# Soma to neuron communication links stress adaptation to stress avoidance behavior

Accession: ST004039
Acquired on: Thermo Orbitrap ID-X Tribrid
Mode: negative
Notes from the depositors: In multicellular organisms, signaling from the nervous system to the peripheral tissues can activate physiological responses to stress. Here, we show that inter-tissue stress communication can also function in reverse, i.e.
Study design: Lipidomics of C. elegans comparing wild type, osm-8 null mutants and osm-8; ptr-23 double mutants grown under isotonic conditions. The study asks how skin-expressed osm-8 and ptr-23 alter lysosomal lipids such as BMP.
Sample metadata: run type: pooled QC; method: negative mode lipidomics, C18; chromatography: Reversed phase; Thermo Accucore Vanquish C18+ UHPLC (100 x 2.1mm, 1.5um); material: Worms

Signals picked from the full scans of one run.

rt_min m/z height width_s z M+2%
19.20 870.648 1.8e5 6 1 -
19.20 760.486 1.6e5 11 2 -
19.20 746.643 1.6e5 11 - -
19.20 964.772 1.6e5 11 1 -
19.22 992.767 7.2e4 20 - -
19.22 991.791 4.6e4 14 - -
19.25 1014.788 8.1e4 9 - -
19.25 735.614 6.9e4 9 - -
19.27 954.751 9.6e4 8 1 46
19.27 1042.783 6.1e4 15 1 -
19.30 773.493 2.8e5 12 2 -
19.30 982.782 2.5e5 8 1 -
19.30 297.047 2.0e5 8 - -
19.30 1008.798 1.5e5 18 1 -
19.30 679.587 1.2e5 6 - -
19.30 990.788 8.4e4 11 - -
19.30 947.754 7.4e4 20 1 -
19.30 385.223 6.1e4 105 - -
19.33 966.788 1.9e5 8 1 -
19.35 952.772 8.6e4 12 1 -
19.38 1006.782 2.4e5 8 1 -
19.38 834.679 1.8e5 6 - -
19.38 814.692 1.5e5 6 - -
19.38 961.770 6.4e4 34 1 -
19.38 825.681 4.7e4 6 - -
19.40 980.767 1.6e5 14 1 -
19.40 931.759 1.4e5 8 1 -
19.40 547.276 4.8e4 105 - -
19.43 277.129 5.7e4 137 - -
19.43 366.270 4.6e4 123 - -
19.43 397.223 4.4e4 34 - -
19.48 978.788 1.2e5 9 1 -
19.48 1497.979 6.8e4 14 1 -
19.48 256.200 5.3e4 106 - -
19.48 1019.786 4.9e4 18 - -
19.48 427.233 4.6e4 103 - -
19.50 680.655 1.1e5 8 - -
19.50 355.212 5.3e4 58 - -
19.53 842.663 1.9e5 6 1 -
19.53 725.641 1.7e5 6 - -
19.53 973.770 8.3e4 11 - -
19.53 748.987 5.1e4 8 - -
19.53 334.159 4.3e4 91 - -
19.55 297.047 2.5e5 8 - -
19.55 787.677 2.2e5 6 - -
19.55 760.658 1.3e5 6 - -
19.55 761.493 1.1e5 11 2 -
19.55 314.077 8.6e4 5 - -
19.55 311.150 6.1e4 108 - -
19.55 359.134 4.4e4 43 - -
19.58 980.804 1.9e5 8 1 -
19.58 945.775 1.1e5 17 1 -
19.61 723.614 1.6e5 8 1 -
19.61 954.788 1.3e5 6 1 -
19.61 397.186 4.9e4 127 - -
19.61 501.307 4.9e4 37 - -
19.61 919.760 4.9e4 12 - -
19.61 374.190 4.7e4 114 - -
19.61 270.215 4.2e4 114 - -
19.63 992.804 1.8e5 15 1 -
19.63 957.774 6.3e4 26 1 -
19.63 283.256 6.2e4 29 - -
19.63 929.744 6.0e4 11 - -
19.63 385.150 4.4e4 27 - -
19.66 994.783 3.6e5 9 1 -
19.66 774.501 1.5e5 9 2 -
19.68 968.767 1.7e5 8 1 -
19.68 1022.813 1.2e5 11 1 -
19.68 987.785 6.3e4 12 1 -
19.71 856.679 3.0e5 8 1 -
19.71 365.267 1.8e5 146 - -
19.71 1033.803 5.0e4 11 - -
19.71 967.760 4.3e4 8 - -
19.73 493.499 1.9e5 9 1 -
19.73 798.719 1.8e5 6 - -
19.73 325.311 5.7e4 144 - -
19.76 297.047 2.8e5 6 - -
19.76 994.819 1.7e5 14 - -
19.76 1020.798 1.7e5 11 1 -
19.76 933.775 1.1e5 8 1 -
19.76 943.759 1.1e5 8 1 -
19.76 341.966 1.0e5 70 - -
19.76 1044.798 7.4e4 8 1 -
19.78 465.307 4.0e5 162 - -
19.78 754.692 3.2e5 6 1 -
19.78 1046.688 3.1e5 6 1 -
19.78 836.454 2.1e5 5 - -
19.78 737.630 1.8e5 6 1 -
19.78 417.322 1.3e5 106 - -
19.78 311.295 9.8e4 109 1 -
19.78 975.785 8.5e4 15 1 -
19.78 948.436 8.2e4 6 - -
19.78 391.288 7.8e4 83 - -
19.78 1090.802 4.9e4 9 - -
19.78 339.254 4.5e4 112 - -
19.81 766.692 1.8e5 8 1 -
19.81 537.346 1.0e5 150 1 -
19.81 919.759 5.4e4 9 - -
19.81 529.462 5.0e4 17 - -
19.81 367.285 4.7e4 99 - -
19.81 371.243 4.5e4 70 - -
19.83 870.695 1.1e5 8 - -
19.83 309.170 6.7e4 148 - -
19.86 980.804 1.4e5 12 - -
19.86 995.822 1.0e5 12 - -
19.88 389.291 8.9e4 167 - -
19.88 958.778 4.4e4 15 - -
19.91 959.790 1.6e5 8 1 -
19.91 1016.801 1.2e5 27 1 -
19.91 931.760 6.6e4 9 1 -
19.91 299.201 6.1e4 86 - -
19.94 996.798 3.6e5 11 1 24
19.94 798.718 2.7e5 6 1 -
19.94 297.047 2.1e5 6 - -
19.94 1006.819 1.0e5 8 - -
19.94 283.254 5.4e4 21 - -
19.94 1036.827 4.5e4 15 - -
19.94 255.241 4.2e4 24 - -
19.96 277.181 1.3e5 122 - -
19.96 982.818 1.1e5 11 - -
19.96 978.788 7.6e4 9 - -
19.96 970.781 6.9e4 9 1 -
19.99 463.345 4.8e4 89 - -
20.01 888.542 3.7e5 5 1 -
20.01 1008.834 1.3e5 8 - -
20.01 1034.815 6.1e4 8 1 -
20.04 768.708 2.6e5 6 - -
20.04 973.806 1.1e5 9 1 -
20.04 271.082 4.2e4 80 - -
20.06 986.708 1.1e5 6 1 -
20.06 947.791 1.1e5 7 1 -
20.09 1022.814 2.9e5 7 1 33
20.09 966.787 5.1e4 9 - -
20.09 657.531 4.8e4 6 - -
20.11 521.530 8.0e4 16 1 -
20.11 467.303 6.6e4 97 - -
20.11 283.256 6.0e4 21 - -
20.14 996.834 3.7e5 6 1 -
20.14 369.283 1.3e5 84 - -
20.14 385.314 8.6e4 95 - -
20.14 387.956 6.9e4 78 - -
20.14 948.692 6.1e4 10 - -
20.16 992.804 3.7e5 6 1 -
20.16 782.724 1.0e5 6 1 -
20.16 961.805 9.1e4 7 1 -
20.16 701.593 7.2e4 54 1 -
20.18 297.047 2.0e5 7 - -
20.18 968.803 7.7e4 10 1 -
20.18 955.759 7.1e4 4 - -
20.18 283.274 5.8e4 48 - -
20.18 972.794 4.4e4 6 - -
20.21 1010.814 3.4e5 7 1 28
20.23 854.456 3.1e5 5 - -
20.23 1074.720 2.4e5 5 1 -
20.23 1018.820 1.4e5 6 1 -
20.23 285.271 1.3e5 87 - -
20.23 466.310 1.2e5 96 - -
20.23 776.615 1.1e5 75 - -
20.23 301.217 7.4e4 54 - -
20.23 974.708 6.6e4 10 1 -
20.23 391.315 6.3e4 69 - -
20.23 429.304 4.9e4 33 - -
20.23 881.722 4.7e4 10 - -
20.26 752.713 3.5e5 6 1 -
20.26 1102.751 3.2e5 6 - -
20.26 980.804 2.4e5 9 1 -
20.26 346.260 1.3e5 123 1 -
20.26 861.485 1.2e5 6 - -
20.26 507.354 1.2e5 78 1 -
20.26 257.240 6.9e4 98 - -
20.26 353.342 4.5e4 13 - -
20.26 355.249 4.3e4 98 - -
20.29 1036.830 8.1e4 14 1 -
20.29 969.775 7.1e4 8 - -
20.29 257.176 6.2e4 96 - -
20.29 905.744 4.9e4 12 - -
20.29 987.822 4.8e4 8 - -
20.31 1006.819 1.0e5 7 1 -
20.31 907.737 1.0e5 7 1 -
20.31 1020.833 6.3e4 18 - -
20.31 399.330 5.6e4 89 - -
20.31 451.324 4.6e4 69 - -
20.36 950.707 6.6e4 8 1 -
20.38 1008.835 2.6e5 5 1 32
20.38 290.969 1.4e5 52 - -
20.38 975.821 7.2e4 10 1 -
20.40 982.818 1.8e5 11 1 20
20.40 919.759 4.7e4 10 - -
20.42 892.516 1.1e5 5 - -
20.42 1024.829 6.2e4 8 1 -
20.47 283.256 5.4e4 17 - -
20.47 283.274 5.1e4 38 - -
20.51 403.306 4.2e4 103 - -
20.56 1008.835 1.2e5 7 1 -
20.56 549.561 4.5e4 10 - -
20.56 918.812 4.4e4 5 - -
20.57 535.545 1.1e5 4 1 -
20.57 1102.750 9.8e4 5 - -
20.59 968.547 3.8e5 6 1 -
20.59 775.612 1.7e5 72 - -
20.59 463.328 1.0e5 122 - -
20.59 294.179 9.8e4 68 - -
20.59 263.950 9.2e4 59 - -
20.59 889.516 7.9e4 5 1 -
20.59 314.010 5.6e4 112 - -
20.59 777.614 5.0e4 56 - -
20.59 933.775 4.2e4 8 - -
20.62 949.748 8.7e4 5 1 -
20.62 1010.848 5.9e4 10 1 -
20.62 952.723 5.5e4 6 1 -
20.62 258.023 5.2e4 79 - -
20.68 932.827 1.2e5 3 1 -
20.68 983.811 8.3e4 7 1 -
20.70 283.256 5.2e4 15 - -
20.73 937.770 2.3e5 9 1 19
20.74 263.940 7.0e4 38 - -
20.80 951.764 5.7e4 7 1 -
20.80 963.764 5.6e4 4 1 -
20.82 913.749 4.7e4 5 1 -
20.84 996.578 9.7e4 3 1 -
20.84 1034.525 8.9e4 3 1 -
20.84 937.537 8.2e4 3 1 -
20.86 977.780 6.6e4 4 1 -
20.86 916.832 5.6e4 4 1 -
20.88 927.765 6.9e4 4 1 -
20.90 960.858 4.4e4 4 1 -
20.93 953.780 4.5e4 4 1 -
20.97 965.801 2.5e5 8 - -
20.97 288.002 4.4e4 9 - -
20.97 901.749 9.6e4 3 1 29
21.01 966.805 1.7e5 8 1 10
21.03 915.764 1.3e5 4 1 19
21.07 929.780 9.6e4 4 1 29
21.10 955.795 5.2e4 4 1 -
21.13 917.780 6.6e4 4 - -
21.17 929.780 1.0e5 4 1 30
21.19 993.832 2.5e5 7 1 28
21.22 943.795 1.3e5 4 1 24
21.25 990.625 3.7e5 3 1 14
21.26 957.811 1.1e5 9 1 -
21.28 931.796 5.4e4 5 1 33
21.32 945.811 5.2e4 4 1 35
21.34 305.987 8.0e4 31 - -
21.36 1021.864 1.9e5 7 1 -
21.36 286.036 7.2e4 43 - -
21.36 368.241 4.6e4 12 - -
21.37 286.000 3.4e5 151 1 19
21.38 1023.870 4.8e4 7 1 -
21.39 971.827 1.0e5 4 1 29
21.39 293.176 3.2e5 240 - -
21.39 350.009 1.7e5 30 1 -
21.40 310.202 1.9e5 49 - -
21.40 287.984 5.8e4 30 - -
21.40 341.145 4.4e4 83 - -
21.41 1018.657 1.6e5 3 1 25
21.41 289.034 9.0e4 72 - -
21.44 288.004 6.1e4 34 - -
21.44 287.986 4.7e4 10 - -
21.45 959.827 6.1e4 4 1 21
21.51 283.272 4.2e4 4 - -
21.51 288.998 3.3e5 134 - -
21.51 290.029 4.7e4 36 - -
21.53 283.255 5.4e4 11 - -
21.54 474.964 7.6e4 69 - -
21.54 265.947 5.8e4 42 - -
21.56 353.196 5.7e4 37 - -
21.57 1046.688 6.2e4 4 1 -
21.58 283.255 4.6e4 15 - -
21.60 372.971 6.9e4 53 - -
21.61 263.950 1.7e5 37 1 -
21.61 341.966 1.0e5 46 - -
21.62 990.833 4.8e4 5 1 31
21.64 311.186 1.2e5 65 1 -
21.65 250.145 5.0e4 89 - -
21.66 288.005 4.7e4 105 - -
21.66 287.984 4.4e4 13 - -
21.68 283.255 5.3e4 7 - -
21.69 290.969 2.1e5 70 - -
21.70 1222.042 1.1e5 7 1 35
21.76 432.953 1.1e5 124 - -
21.76 311.295 8.2e4 181 - -
21.77 283.254 5.0e4 8 - -
21.78 1018.864 4.8e4 4 1 23
21.82 417.322 1.4e5 286 - -
21.85 1304.166 8.0e4 4 1 54
21.85 1307.138 4.7e4 5 1 71
21.90 1250.073 9.4e4 7 1 -
21.90 283.254 5.2e4 23 - -
21.90 285.271 1.2e5 203 - -
21.90 369.283 8.4e4 151 - -
21.90 391.314 6.7e4 177 - -
21.95 255.240 4.6e4 7 - -
21.97 283.274 6.2e4 75 - -
21.97 283.256 5.6e4 14 - -
21.97 473.218 4.4e4 136 - -
21.99 498.060 5.0e4 60 - -
22.03 277.181 1.4e5 285 - -
22.04 389.292 7.6e4 178 1 -
22.08 387.955 1.7e5 235 - -
22.08 346.259 1.5e5 217 - -
22.10 296.991 4.9e4 133 - -
22.11 292.192 9.3e4 431 - -
22.13 301.217 6.5e4 191 - -
22.13 256.906 4.2e4 113 - -
22.16 283.254 5.6e4 12 - -
22.18 418.325 4.4e4 116 - -
22.21 325.184 5.1e4 275 - -
22.28 265.148 5.3e4 191 - -
22.28 283.255 5.5e4 28 - -
22.30 259.900 8.3e4 126 - -
22.32 377.011 1.4e5 138 - -
22.34 299.201 8.5e4 196 - -
22.34 683.100 7.0e4 317 - -
22.34 283.272 5.7e4 69 - -
22.38 283.256 5.7e4 20 - -
22.39 297.989 4.7e4 97 - -
22.45 391.305 7.4e4 196 - -
22.54 311.168 4.9e4 274 - -
22.56 399.329 4.3e4 131 1 -
22.62 258.900 3.2e5 146 - -
22.73 283.253 5.1e4 2 - -
22.76 283.274 5.5e4 42 - -
22.77 595.047 1.8e5 147 1 -
22.79 283.254 5.2e4 6 - -
22.99 283.254 4.8e4 19 - -
23.03 451.324 8.3e4 275 - -
23.04 388.955 4.7e4 109 - -
23.08 283.254 4.8e4 7 - -
23.10 613.559 4.5e4 164 - -
23.22 328.930 4.6e4 87 - -
23.23 302.994 6.9e4 205 - -
23.24 283.254 4.6e4 14 - -
23.25 283.255 4.8e4 14 - -
23.32 340.940 1.6e5 158 - -
23.39 283.254 4.5e4 18 - -
23.41 283.256 5.1e4 12 - -
23.56 283.274 4.8e4 20 - -
23.60 283.254 4.7e4 14 - -
23.67 283.256 4.7e4 9 - -
23.76 283.256 4.4e4 3 - -
23.86 283.274 4.7e4 30 - -
24.06 404.984 4.3e4 195 - -
24.08 283.272 4.5e4 5 - -
24.08 283.254 4.2e4 28 - -
24.12 283.256 5.2e4 14 - -
24.25 283.255 4.8e4 14 - -
24.34 463.345 5.7e4 280 - -
24.46 283.256 4.9e4 24 - -
24.59 292.025 1.0e5 295 - -
24.63 365.267 2.8e5 244 - -
24.90 283.254 4.2e4 37 - -
24.91 337.236 1.5e5 226 - -
24.93 283.255 4.7e4 10 - -
25.21 283.255 5.0e4 12 - -
25.36 283.255 5.0e4 19 - -
25.55 419.239 5.9e4 161 - -
25.58 265.048 1.2e5 280 - -
25.60 283.256 4.5e4 11 - -
25.86 283.256 4.3e4 14 - -
25.94 392.975 5.2e4 57 - -
25.95 280.978 7.6e4 139 - -
26.00 447.959 4.3e4 79 - -
26.03 283.255 4.6e4 9 - -
26.04 366.270 6.5e4 212 - -
26.05 452.016 4.6e4 114 - -
26.08 283.256 5.3e4 6 - -
26.09 362.981 8.0e4 122 - -
26.10 285.035 1.2e5 191 - -
26.13 447.270 1.0e5 168 - -
26.17 365.956 5.5e4 102 - -
26.32 367.038 1.6e5 163 - -
26.32 390.000 1.6e5 116 - -
26.32 449.041 1.4e5 89 1 -
26.32 369.997 1.1e5 214 - -
26.32 307.997 9.3e4 127 - -
26.32 531.045 8.1e4 28 - -
26.32 444.984 5.3e4 16 - -
26.32 401.005 4.8e4 8 - -
26.34 373.010 2.1e5 7 - -
26.34 291.007 2.0e5 7 - -
26.34 797.041 2.0e5 4 - -
26.34 481.982 1.7e5 5 - -
26.34 317.977 1.7e5 8 - -
26.34 455.013 1.5e5 7 - -
26.34 879.043 1.4e5 4 - -
26.34 537.016 1.4e5 7 - -
26.34 472.003 1.3e5 57 - -
26.34 399.979 1.2e5 5 - -
26.34 554.007 1.0e5 8 - -
26.34 619.020 8.8e4 5 - -
26.34 701.022 8.4e4 5 - -
26.34 636.010 7.6e4 7 - -
26.34 613.048 7.2e4 8 - -
26.34 463.012 6.5e4 7 - -
26.34 319.002 5.5e4 5 - -
26.34 255.048 5.5e4 9 - -
26.34 718.013 5.3e4 5 - -
26.34 355.995 5.2e4 7 - -
26.34 283.028 5.1e4 6 - -
26.34 545.015 4.3e4 3 - -
